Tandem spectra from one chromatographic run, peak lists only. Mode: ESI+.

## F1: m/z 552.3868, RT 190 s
        #       m/z intensity
        1  229.1543      1.00
        2  211.1461      0.42
        3  183.1517      0.42
        4  230.1564      0.23
        5   70.0658      0.15
        6  212.1385      0.09
        7  324.2220      0.09
        8  342.2386      0.08
        9  135.0397      0.07
       10  439.3054      0.07
       11  145.0320      0.06
       12  306.2253      0.06
       13  189.0232      0.05
       14  325.2196      0.05

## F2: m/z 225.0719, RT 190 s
        #       m/z intensity
        1  179.0602      1.00
        2  207.0545      0.36
        3  180.0638      0.15
        4  152.0536      0.14
        5  208.0604      0.09
        6  178.0363      0.08
        7  198.0762      0.08
        8  171.0560      0.06
        9  153.0496      0.06
       10   78.0293      0.05
       11  181.0602      0.04
       12  182.0776      0.04

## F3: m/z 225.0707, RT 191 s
        #       m/z intensity
        1  179.0617      1.00
        2  207.0585      0.43
        3  178.0320      0.21
        4  180.0628      0.12
        5  208.0600      0.10
        6  152.0511      0.07
        7  120.0484      0.06
        8  153.0440      0.06
        9  181.0696      0.05
       10  130.0421      0.05

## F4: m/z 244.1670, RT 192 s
        #       m/z intensity
        1  244.1694      1.00
        2  159.0674      0.41
        3  172.0773      0.34
        4  184.0800      0.18
        5  113.0752      0.13
        6  209.1719      0.12
        7  211.0752      0.12
        8  175.0595      0.11
        9  180.9187      0.11
       10  158.0543      0.11
       11  185.0833      0.10
       12  153.0542      0.10
       13  228.1113      0.08
       14  217.1467      0.07

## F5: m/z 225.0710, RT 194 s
        #       m/z intensity
        1  179.0611      1.00
        2  207.0583      0.64
        3  225.0697      0.25
        4  150.0412      0.20
        5  178.0355      0.13
        6  180.0616      0.12
        7  208.0618      0.11
        8  197.0732      0.08
        9  152.0464      0.07
       10  153.0516      0.07
       11  128.0519      0.06
       12  120.0379      0.04

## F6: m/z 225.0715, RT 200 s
        #       m/z intensity
        1  179.0615      1.00
        2  207.0582      0.42
        3  180.0643      0.18
        4  153.0480      0.10
        5  197.0691      0.10
        6  152.0483      0.09
        7  208.0632      0.06
        8  178.0259      0.05

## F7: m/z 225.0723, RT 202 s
        #       m/z intensity
        1  179.0616      1.00
        2  207.0565      0.44
        3  180.0642      0.18
        4  208.0581      0.07
        5  152.0505      0.07
        6  153.0478      0.05
        7  197.0726      0.04

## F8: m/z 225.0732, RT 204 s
        #       m/z intensity
        1  179.0624      1.00
        2  207.0575      0.38
        3  180.0634      0.17
        4  152.0504      0.07
        5  153.0471      0.05
        6  208.0596      0.05
        7  197.0706      0.04

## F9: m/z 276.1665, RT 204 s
        #       m/z intensity
        1  258.1498      1.00
        2  175.0638      0.53
        3  198.0880      0.41
        4  274.1857      0.35
        5  174.0600      0.18
        6  259.1533      0.17
        7  162.0507      0.16
        8  176.0707      0.15
        9  256.0660      0.13
       10  172.0787      0.13
       11  161.0733      0.12
       12  199.0913      0.12
       13  160.0718      0.11
       14   86.0928      0.11

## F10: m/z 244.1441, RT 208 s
        #       m/z intensity
        1  159.0691      1.00
        2  158.0614      0.71
        3  172.0776      0.64
        4  184.0772      0.43
        5  160.0707      0.38
        6  162.0563      0.36
        7  212.1041      0.30
        8  216.0957      0.26
        9  175.0647      0.25
       10  197.0841      0.25
       11  186.0856      0.23
       12  198.0943      0.20
       13  173.0779      0.19
       14  199.0913      0.16

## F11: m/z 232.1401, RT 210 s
        #       m/z intensity
        1  175.0637      1.00
        2  147.0720      0.27
        3  146.0576      0.16
        4  176.0699      0.14
        5  174.0547      0.14
        6   95.0863      0.09
        7  173.0832      0.09
        8  188.0689      0.07
        9  162.0614      0.07
       10  200.0093      0.07
       11  163.0610      0.07
       12  119.0692      0.06
       13  159.0731      0.06
       14  133.0618      0.06

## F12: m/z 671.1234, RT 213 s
        #       m/z intensity
        1  347.0494      1.00
        2  348.0503      0.22
        3  246.0049      0.14
        4  269.0716      0.09
        5  326.2164      0.06
        6  303.0695      0.06
        7  190.0320      0.06
        8  150.0251      0.05
        9  455.2682      0.05
       10  458.1832      0.05
       11  289.0287      0.05
       12  349.0514      0.05
       13  381.2595      0.05
       14  223.1131      0.05

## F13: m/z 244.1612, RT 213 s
        #       m/z intensity
        1  159.0663      1.00
        2  184.0745      0.40
        3  242.1601      0.19
        4  176.0729      0.16
        5  174.0819      0.16
        6  137.0766      0.13
        7  160.0652      0.13
        8  172.0822      0.13
        9  198.0912      0.12
       10  200.0725      0.12
       11  212.1130      0.11
       12  145.0504      0.11
       13  175.0594      0.11
       14  201.0745      0.10

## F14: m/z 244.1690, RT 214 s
        #       m/z intensity
        1  244.1693      1.00
        2  159.0678      0.53
        3  172.0733      0.28
        4  160.0740      0.27
        5  242.1557      0.24
        6  184.0758      0.19
        7  175.0643      0.17
        8  185.0785      0.13
        9  167.0768      0.08
       10  186.0584      0.08
       11  130.0645      0.08
       12  147.0689      0.07
       13  174.0711      0.07
       14  202.1245      0.07

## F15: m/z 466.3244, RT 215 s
        #       m/z intensity
        1  337.2494      1.00
        2  412.2859      0.80
        3  227.1576      0.44
        4  213.1637      0.34
        5  319.2422      0.32
        6  209.1337      0.31
        7  199.1492      0.29
        8  185.1268      0.21
        9  183.1111      0.20
       10  293.2377      0.19
       11  211.1495      0.18
       12  157.1018      0.18
       13  143.0834      0.16
       14  212.1471      0.16

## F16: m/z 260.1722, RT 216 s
        #       m/z intensity
        1  175.0651      1.00
        2  159.0677      0.54
        3  146.0614      0.32
        4  188.0708      0.26
        5  176.0671      0.23
        6  162.0550      0.22
        7  147.0688      0.18
        8  172.0801      0.18
        9  158.0619      0.15
       10  258.1533      0.14
       11  198.0879      0.14
       12  184.0767      0.13
       13  186.0887      0.13
       14  173.0838      0.12

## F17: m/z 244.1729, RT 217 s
        #       m/z intensity
        1  244.1708      1.00
        2  159.0708      0.35
        3  172.0781      0.18
        4  184.0772      0.12
        5  146.0641      0.11
        6  185.0840      0.09
        7  175.0626      0.09
        8  174.0634      0.08
        9  160.0668      0.07
       10  242.1507      0.06
       11  130.0684      0.05
       12  201.0837      0.03
       13  183.0766      0.03
       14  117.0609      0.03

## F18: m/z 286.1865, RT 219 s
        #       m/z intensity
        1  184.0765      1.00
        2  270.1837      0.78
        3  159.0693      0.64
        4  198.0918      0.43
        5  175.0637      0.37
        6  160.0801      0.31
        7  186.0566      0.24
        8  226.1256      0.24
        9  158.0540      0.23
       10  155.0713      0.20
       11  162.0528      0.20
       12  176.0731      0.19
       13  268.1698      0.19
       14  210.0944      0.18

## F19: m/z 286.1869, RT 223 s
        #       m/z intensity
        1  198.0959      1.00
        2  172.0766      0.66
        3  175.0624      0.61
        4  184.0740      0.57
        5  159.0685      0.52
        6  212.1031      0.52
        7  270.1863      0.51
        8  162.0549      0.35
        9  188.0644      0.33
       10  176.0647      0.25
       11  145.0551      0.24
       12  158.0580      0.23
       13  183.0662      0.22
       14  102.0912      0.19

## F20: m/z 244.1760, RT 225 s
        #       m/z intensity
        1  159.0688      1.00
        2  172.0792      0.50
        3  160.0715      0.27
        4  242.1575      0.17
        5  173.0848      0.16
        6  186.0895      0.12
        7  158.0595      0.11
        8  184.0747      0.10
        9  175.0618      0.09
       10  185.0842      0.08
       11  198.0907      0.06
       12  130.0670      0.05
       13  162.0533      0.05
       14  145.0471      0.05

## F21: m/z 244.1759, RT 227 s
        #       m/z intensity
        1  159.0689      1.00
        2  172.0755      0.55
        3  185.0826      0.26
        4  242.1530      0.26
        5  175.0610      0.17
        6  160.0742      0.17
        7  184.0738      0.16
        8  186.0860      0.14
        9  130.0607      0.11
       10  147.0628      0.11
       11  173.0835      0.08
       12  189.0842      0.07
       13  198.0939      0.07
       14  200.1085      0.07

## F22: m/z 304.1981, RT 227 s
        #       m/z intensity
        1  286.1839      1.00
        2  159.0649      0.29
        3  162.0533      0.17
        4  196.0716      0.15
        5  172.0784      0.13
        6  287.1898      0.13
        7  184.0746      0.12
        8  176.0697      0.11
        9  199.0859      0.11
       10  284.1571      0.11
       11  234.0304      0.09
       12  158.0624      0.09
       13  132.0448      0.08
       14  186.0551      0.07

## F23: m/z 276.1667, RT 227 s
        #       m/z intensity
        1  274.1857      1.00
        2  175.0629      0.82
        3  276.1656      0.65
        4  176.0662      0.24
        5  273.1974      0.17
        6  162.0533      0.15
        7  147.0749      0.13
        8  186.0775      0.13
        9  172.0784      0.11
       10  249.2372      0.11
       11  132.0417      0.10
       12  159.0734      0.10
       13  120.0518      0.10
       14  160.0672      0.10

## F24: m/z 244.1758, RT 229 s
        #       m/z intensity
        1  159.0707      1.00
        2  172.0765      0.75
        3  184.0791      0.48
        4  175.0661      0.35
        5  185.0824      0.31
        6  160.0745      0.30
        7  242.1541      0.24
        8  173.0881      0.17
        9  130.0647      0.17
       10  186.0876      0.14
       11  174.0492      0.11
       12  168.0831      0.10
       13  158.0575      0.09
       14  146.0576      0.07

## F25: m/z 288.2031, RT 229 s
        #       m/z intensity
        1  270.1866      1.00
        2  159.0699      0.42
        3  286.1808      0.31
        4  271.1911      0.28
        5  184.0797      0.21
        6  175.0650      0.14
        7  172.0786      0.14
        8  160.0759      0.10
        9  198.0939      0.10
       10  186.0852      0.10
       11  158.0607      0.09
       12  185.0802      0.09
       13  162.0515      0.07
       14  199.0992      0.06

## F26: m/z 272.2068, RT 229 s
        #       m/z intensity
        1  272.2046      1.00
        2  270.1899      0.74
        3  159.0694      0.53
        4  184.0777      0.52
        5  172.0769      0.33
        6  185.0819      0.31
        7  175.0670      0.16
        8  186.0939      0.10
        9  168.0830      0.08
       10  160.0764      0.07
       11  162.0516      0.06
       12  198.0980      0.06
       13  171.0685      0.05
       14  187.0916      0.05

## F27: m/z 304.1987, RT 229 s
        #       m/z intensity
        1  286.1797      1.00
        2  287.1900      0.43
        3  159.0677      0.37
        4  175.0655      0.29
        5  302.1792      0.23
        6  184.0786      0.22
        7  186.0610      0.20
        8  284.1672      0.17
        9  174.0577      0.15
       10  200.0729      0.13
       11  130.0647      0.13
       12  304.1950      0.13
       13  188.0733      0.12
       14  176.0693      0.12

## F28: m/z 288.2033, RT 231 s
        #       m/z intensity
        1  270.1870      1.00
        2  159.0687      0.64
        3  286.1805      0.55
        4  198.0917      0.25
        5  271.1892      0.23
        6  184.0773      0.22
        7  188.0707      0.22
        8  186.0921      0.20
        9  175.0644      0.13
       10  162.0584      0.12
       11  160.0757      0.10
       12  200.1070      0.10
       13  172.0765      0.10
       14  158.0598      0.10

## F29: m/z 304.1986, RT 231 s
        #       m/z intensity
        1  286.1801      1.00
        2  175.0681      0.24
        3  302.1787      0.22
        4  159.0669      0.21
        5  176.0646      0.21
        6  287.1841      0.19
        7  284.1733      0.17
        8  174.0575      0.17
        9  172.0739      0.15
       10  158.0598      0.13
       11  184.0730      0.10
       12  160.0717      0.09
       13  254.1622      0.09
       14  130.0646      0.08

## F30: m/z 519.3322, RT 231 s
        #       m/z intensity
        1  260.1658      1.00
        2  258.1534      0.30
        3  261.1731      0.19

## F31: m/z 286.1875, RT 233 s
        #       m/z intensity
        1  159.0695      1.00
        2  175.0637      0.78
        3  198.0926      0.63
        4  184.0748      0.50
        5  158.0598      0.42
        6  172.0749      0.29
        7  188.0666      0.29
        8  160.0797      0.27
        9  212.1052      0.25
       10  284.1715      0.23
       11  174.0576      0.22
       12  162.0534      0.21
       13  146.0614      0.18
       14  240.1366      0.16

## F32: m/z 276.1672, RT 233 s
        #       m/z intensity
        1  175.0656      1.00
        2  274.1846      0.77
        3  188.0704      0.27
        4  202.0918      0.22
        5  159.0714      0.19
        6  276.1669      0.17
        7  173.0834      0.12
        8  147.0655      0.11
        9  178.0492      0.10
       10  176.0690      0.09
       11  120.0729      0.07
       12  146.0608      0.07
       13  174.0707      0.07
       14  163.0612      0.07

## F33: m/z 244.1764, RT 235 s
        #       m/z intensity
        1  244.1726      1.00
        2  159.0695      0.41
        3  172.0765      0.19
        4  184.0769      0.13
        5  242.1540      0.10
        6  185.0837      0.10
        7  160.0722      0.08
        8  173.0826      0.04
        9  130.0684      0.02
       10  186.0780      0.02

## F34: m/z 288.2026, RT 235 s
        #       m/z intensity
        1  286.1798      1.00
        2  159.0692      0.65
        3  175.0638      0.54
        4  198.0947      0.49
        5  184.0745      0.38
        6  172.0760      0.34
        7  183.0670      0.29
        8  186.0617      0.25
        9  226.1137      0.22
       10  188.0719      0.18
       11  146.0578      0.18
       12  173.0832      0.18
       13  162.0551      0.17
       14  176.0695      0.17

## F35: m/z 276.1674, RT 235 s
        #       m/z intensity
        1  175.0652      1.00
        2  274.1854      0.69
        3  188.0736      0.24
        4  146.0585      0.13
        5  273.2112      0.13
        6  202.0834      0.12
        7  147.0688      0.12
        8  176.0731      0.12
        9  159.0694      0.11
       10  200.0998      0.09
       11  179.0457      0.09
       12  163.0531      0.08
       13  192.0949      0.07
       14  214.1232      0.07

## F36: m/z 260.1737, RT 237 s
        #       m/z intensity
        1  175.0654      1.00
        2  159.0690      0.36
        3  188.0713      0.22
        4  176.0677      0.15
        5  146.0607      0.14
        6  147.0691      0.14
        7  186.0920      0.14
        8  172.0766      0.14
        9  158.0603      0.12
       10  162.0566      0.09
       11  160.0724      0.07
       12  189.0765      0.05
       13  130.0650      0.04

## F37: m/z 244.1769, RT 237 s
        #       m/z intensity
        1  159.0702      1.00
        2  172.0770      0.42
        3  160.0744      0.13
        4  173.0828      0.10
        5  130.0664      0.04

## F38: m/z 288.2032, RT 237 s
        #       m/z intensity
        1  286.1840      1.00
        2  159.0685      0.78
        3  198.0914      0.51
        4  175.0648      0.45
        5  184.0760      0.43
        6  162.0557      0.30
        7  183.0693      0.29
        8  158.0667      0.27
        9  172.0778      0.23
       10  188.0723      0.22
       11  160.0737      0.22
       12  185.0803      0.17
       13  146.0605      0.14
       14  174.0558      0.14

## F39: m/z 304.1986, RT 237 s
        #       m/z intensity
        1  286.1825      1.00
        2  159.0680      0.28
        3  198.0923      0.19
        4  287.1832      0.17
        5  184.0790      0.17
        6  188.0730      0.09
        7  175.0658      0.08
        8  186.0513      0.06
        9  176.0753      0.06
       10  158.0602      0.06
       11  240.1450      0.05
       12  130.0648      0.05
       13  183.0708      0.05
       14  302.1805      0.05

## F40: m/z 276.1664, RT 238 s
        #       m/z intensity
        1  175.0631      1.00
        2  274.1847      0.64
        3  188.0688      0.44
        4  159.0738      0.23
        5  146.0575      0.23
        6  202.0905      0.21
        7  172.0779      0.18
        8  273.2076      0.17
        9  178.0493      0.15
       10  160.0418      0.12
       11  201.1109      0.12
       12  191.0571      0.12
       13  189.0758      0.10
       14  177.0725      0.08

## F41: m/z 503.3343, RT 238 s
        #       m/z intensity
        1  244.1751      1.00
        2  260.1660      0.44
        3  153.1254      0.18
        4  172.0703      0.09
        5  261.1808      0.09
        6  245.1721      0.08
        7  455.1599      0.08
        8  247.1289      0.07
        9  443.1647      0.07
       10  189.1546      0.07
       11  259.1555      0.06
       12  258.1407      0.06
       13  225.0312      0.06
       14  290.0594      0.06

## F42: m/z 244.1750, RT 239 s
        #       m/z intensity
        1  159.0677      1.00
        2  172.0780      0.75
        3  186.0581      0.71
        4  175.0594      0.60
        5  187.0553      0.51
        6  160.0796      0.20
        7  199.0550      0.20
        8  184.0696      0.19
        9   92.0592      0.19
       10  173.0844      0.18
       11  145.0472      0.17
       12   91.0529      0.15
       13  185.0827      0.15
       14  143.0811      0.14

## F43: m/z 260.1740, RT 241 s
        #       m/z intensity
        1  159.0696      1.00
        2  175.0647      0.53
        3  186.0926      0.41
        4  172.0767      0.33
        5  162.0565      0.25
        6  158.0609      0.21
        7  160.0724      0.14
        8  188.0719      0.13
        9  147.0684      0.12
       10  176.0693      0.10
       11  146.0601      0.07
       12  130.0652      0.07
       13  173.0816      0.07
       14  200.1069      0.06

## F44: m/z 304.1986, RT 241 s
        #       m/z intensity
        1  286.1812      1.00
        2  175.0634      0.40
        3  287.1844      0.23
        4  159.0706      0.19
        5  146.0583      0.17
        6  186.0523      0.17
        7  302.1760      0.15
        8  176.0700      0.14
        9  174.0523      0.11
       10  201.0826      0.09
       11  202.0773      0.09
       12  284.1725      0.09
       13  288.1950      0.08
       14  198.0949      0.08

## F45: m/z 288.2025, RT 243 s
        #       m/z intensity
        1  286.1833      1.00
        2  175.0649      0.58
        3  159.0693      0.49
        4  198.0931      0.35
        5  188.0736      0.28
        6  172.0737      0.26
        7  186.0631      0.25
        8  162.0571      0.24
        9  184.0764      0.22
       10  158.0605      0.15
       11  185.0843      0.15
       12  174.0560      0.13
       13  183.0682      0.12
       14  147.0686      0.12

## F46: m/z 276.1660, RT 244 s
        #       m/z intensity
        1  175.0642      1.00
        2  274.1830      0.90
        3  202.0876      0.51
        4  159.0670      0.42
        5  188.0724      0.32
        6  174.0555      0.24
        7  176.0699      0.23
        8  146.0638      0.20
        9  162.0529      0.18
       10  178.0509      0.17
       11  172.0731      0.16
       12  132.0463      0.15
       13  147.0722      0.13
       14  273.2112      0.12

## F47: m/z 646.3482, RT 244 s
        #       m/z intensity
        1  260.1680      1.00
        2  258.1469      0.17
        3  261.1728      0.11
        4  153.1328      0.08
        5  298.1371      0.08
        6  211.0842      0.08
        7  414.2275      0.07
        8   96.0898      0.07
        9  411.0811      0.06
       10  507.2808      0.06
       11  312.8528      0.06
       12  371.1721      0.06
       13  646.3458      0.06
       14  117.8415      0.06

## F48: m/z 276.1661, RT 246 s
        #       m/z intensity
        1  175.0646      1.00
        2  274.1821      0.82
        3  188.0726      0.26
        4  159.0683      0.23
        5  178.0502      0.18
        6  147.0699      0.17
        7  146.0593      0.17
        8  132.0469      0.16
        9  202.0897      0.16
       10  176.0667      0.14
       11  186.0902      0.14
       12  172.0761      0.14
       13  162.0581      0.14
       14  273.2026      0.13

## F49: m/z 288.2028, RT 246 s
        #       m/z intensity
        1  159.0684      1.00
        2  286.1822      0.72
        3  175.0654      0.44
        4  198.0928      0.38
        5  184.0753      0.31
        6  160.0744      0.19
        7  188.0719      0.19
        8  176.0643      0.19
        9  162.0565      0.18
       10  146.0614      0.16
       11  147.0687      0.15
       12  172.0765      0.13
       13  212.1069      0.13
       14  199.0942      0.13

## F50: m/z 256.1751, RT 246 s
        #       m/z intensity
        1  186.0538      1.00
        2  175.0633      0.34
        3  202.0869      0.25
        4  172.0779      0.20
        5  188.0725      0.17
        6  159.0700      0.16
        7  146.0587      0.13
        8  174.0548      0.12
        9  184.0729      0.11
       10  189.0781      0.09
       11  185.0798      0.08
       12  168.0804      0.07
       13  183.0591      0.07
       14  173.0803      0.06

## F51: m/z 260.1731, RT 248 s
        #       m/z intensity
        1  175.0648      1.00
        2  188.0719      0.18
        3  147.0689      0.17
        4  176.0677      0.15
        5  146.0610      0.13
        6  186.0590      0.07
        7  189.0779      0.06

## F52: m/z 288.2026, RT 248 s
        #       m/z intensity
        1  286.1829      1.00
        2  159.0685      0.86
        3  198.0916      0.43
        4  175.0634      0.37
        5  184.0769      0.32
        6  186.0834      0.30
        7  162.0559      0.29
        8  188.0711      0.22
        9  158.0648      0.21
       10  174.0570      0.19
       11  183.0688      0.18
       12  160.0740      0.16
       13  172.0748      0.16
       14  185.0793      0.15

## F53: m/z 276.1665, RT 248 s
        #       m/z intensity
        1  274.1844      1.00
        2  175.0633      0.65
        3  188.0728      0.21
        4  159.0686      0.18
        5  202.0886      0.18
        6  162.0550      0.12
        7  176.0689      0.11
        8  172.0775      0.10
        9  147.0696      0.08
       10  146.0608      0.07
       11  273.2091      0.05
       12  186.0902      0.05
       13  160.0771      0.05
       14  244.1319      0.04

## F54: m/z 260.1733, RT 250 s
        #       m/z intensity
        1  260.1695      1.00
        2  175.0658      0.55
        3  188.0730      0.09
        4  147.0696      0.09
        5  146.0613      0.08
        6  176.0688      0.06
        7  189.0779      0.03

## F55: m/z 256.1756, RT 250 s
        #       m/z intensity
        1  175.0645      1.00
        2  186.0579      0.79
        3  188.0731      0.31
        4  147.0677      0.27
        5  146.0598      0.20
        6  159.0709      0.19
        7  184.0768      0.15
        8  172.0764      0.10
        9  200.0751      0.09
       10  202.0854      0.07
       11  158.0540      0.07
       12  183.7932      0.06
       13  176.0709      0.06
       14  185.0829      0.06

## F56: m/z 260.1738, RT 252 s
        #       m/z intensity
        1  175.0650      1.00
        2  188.0724      0.21
        3  146.0611      0.15
        4  147.0695      0.15
        5  176.0682      0.14
        6  189.0773      0.06

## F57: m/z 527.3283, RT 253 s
        #       m/z intensity
        1  270.1883      1.00
        2  260.1663      0.18
        3  381.2572      0.17
        4  272.2029      0.14
        5  211.1373      0.10
        6  357.1912      0.09
        7  159.0653      0.09
        8  271.1949      0.07
        9  269.2147      0.07
       10  268.1741      0.06
       11  349.6714      0.05
       12  256.1680      0.05
       13  187.1002      0.05
       14  261.1088      0.05

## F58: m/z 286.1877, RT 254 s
        #       m/z intensity
        1  198.0913      1.00
        2  184.0749      0.72
        3  159.0692      0.70
        4  172.0783      0.47
        5  175.0647      0.47
        6  183.0710      0.33
        7  158.0616      0.32
        8  188.0696      0.30
        9  162.0549      0.27
       10  185.0817      0.20
       11  212.1071      0.17
       12  186.0653      0.17
       13  199.0965      0.17
       14  144.0431      0.17

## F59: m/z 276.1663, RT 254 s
        #       m/z intensity
        1  175.0637      1.00
        2  274.1817      0.95
        3  188.0684      0.54
        4  202.0873      0.21
        5  159.0695      0.21
        6  176.0682      0.19
        7  147.0691      0.16
        8  146.0603      0.10
        9  273.2059      0.10
       10  172.0754      0.07
       11  160.0679      0.06
       12  174.0595      0.06
       13  177.0701      0.06
       14  189.0794      0.06

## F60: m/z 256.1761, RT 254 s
        #       m/z intensity
        1  186.0570      1.00
        2  159.0680      0.81
        3  175.0629      0.42
        4  256.1738      0.42
        5  172.0766      0.28
        6  188.0677      0.27
        7  184.0739      0.26
        8  146.0596      0.26
        9  185.0838      0.17
       10  200.0630      0.12
       11  201.0882      0.11
       12  173.0712      0.11
       13  174.0546      0.09
       14  147.0717      0.09

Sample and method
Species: Pseudomonas aeruginosa
Instrument: microTOF LC
Study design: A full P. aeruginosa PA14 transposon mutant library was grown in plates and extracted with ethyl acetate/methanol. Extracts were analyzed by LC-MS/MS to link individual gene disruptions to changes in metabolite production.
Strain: PA14
Extract: ethyl acetate/methanol
Genotype: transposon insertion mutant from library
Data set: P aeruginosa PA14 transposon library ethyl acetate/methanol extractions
